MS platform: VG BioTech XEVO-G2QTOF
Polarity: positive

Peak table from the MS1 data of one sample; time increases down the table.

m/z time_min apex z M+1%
85.076 11.10 1.5e3 - -
637.273 11.10 5.6e2 - -
669.256 11.10 1.3e3 - -
1280.493 11.10 6.0e2 1 50
637.263 11.10 6.5e2 1 44
146.980 11.11 8.1e2 - -
1279.486 11.11 8.4e2 1 80
171.149 11.11 7.6e2 - -
1240.517 11.12 9.3e2 - -
265.252 11.12 6.8e2 - -
284.290 11.12 5.6e2 - -
660.231 11.13 6.9e2 1 41
659.244 11.14 9.7e2 - -
1241.549 11.14 1.2e3 - -
624.283 11.15 1.3e3 - -
624.295 11.15 1.1e3 - -
240.160 11.15 7.8e2 - -
124.086 11.15 6.2e2 - -
338.342 11.16 6.9e2 - -
153.137 11.16 5.9e2 - -
659.245 11.16 6.4e2 - -
202.180 11.16 7.7e2 1 16
283.261 11.17 5.4e2 - -
1213.534 11.17 6.7e2 1 53
622.281 11.17 1.3e3 - -
144.982 11.17 1.5e3 - -
631.231 11.17 1.4e3 1 56
638.260 11.18 9.6e2 - -
624.254 11.18 5.8e2 - -
625.263 11.18 1.6e3 1 41
608.258 11.18 7.5e2 - -
642.272 11.18 7.3e2 1 33
609.267 11.18 1.2e3 - -
1186.526 11.18 1.5e3 1 58
657.254 11.18 9.0e2 1 33
623.266 11.18 7.6e2 - -
1213.517 11.19 5.3e2 - -
625.249 11.19 5.9e2 - -
225.171 11.19 9.0e2 - -
638.286 11.19 5.7e2 - -
1187.581 11.20 6.6e2 - -
638.277 11.21 7.7e2 - -
240.161 11.21 6.4e2 - -
589.249 11.21 6.9e2 - -
622.264 11.23 6.7e2 - -
591.252 11.23 6.4e2 - -
621.271 11.23 1.7e3 - -
240.161 11.23 7.7e2 - -
599.412 11.23 8.0e2 1 33
240.158 11.23 8.2e2 - -
181.122 11.24 6.0e2 - -
102.128 11.24 7.9e2 - -
299.200 11.25 6.5e2 - -
226.180 11.25 5.4e2 - -
621.283 11.25 8.0e2 - -
271.268 11.26 5.7e2 - -
225.168 11.27 1.3e3 - -
104.109 11.27 5.9e2 - -
202.181 11.28 7.1e2 - -
171.150 11.28 6.5e2 - -
384.346 11.29 1.3e3 1 38
104.107 11.29 9.2e2 - -
384.335 11.29 8.5e2 - -
240.158 11.29 7.4e2 - -
153.138 11.30 6.7e2 - -
144.982 11.30 1.5e3 - -
384.350 11.30 1.2e3 - -
621.284 11.30 6.4e2 - -
594.281 11.31 8.1e2 - -
202.177 11.31 6.1e2 - -
422.302 11.31 1.1e3 - -
124.086 11.31 7.4e2 - -
593.270 11.31 1.7e3 - -
623.286 11.33 9.5e2 - -
623.273 11.33 6.2e2 - -
621.260 11.33 6.5e2 1 56
143.126 11.33 6.0e2 - -
623.298 11.33 7.3e2 - -
594.269 11.33 5.9e2 - -
339.349 11.34 6.6e2 - -
225.168 11.34 1.1e3 - -
422.295 11.34 6.7e2 - -
85.077 11.34 1.0e3 - -
184.134 11.35 6.0e2 - -
128.107 11.35 1.8e3 - -
422.304 11.35 6.4e2 - -
171.149 11.36 7.0e2 - -
202.180 11.36 6.7e2 - -
146.979 11.36 6.3e2 - -
153.139 11.37 5.4e2 - -
245.117 11.37 5.5e2 - -
656.269 11.39 1.0e3 - -
1215.618 11.39 1.3e3 - -
1252.569 11.39 8.4e2 - -
623.275 11.39 1.0e3 - -
274.136 11.40 1.1e3 2 47
608.239 11.40 9.4e2 - -
647.237 11.40 7.3e2 - -
673.276 11.40 6.6e2 - -
338.346 11.40 6.3e2 - -
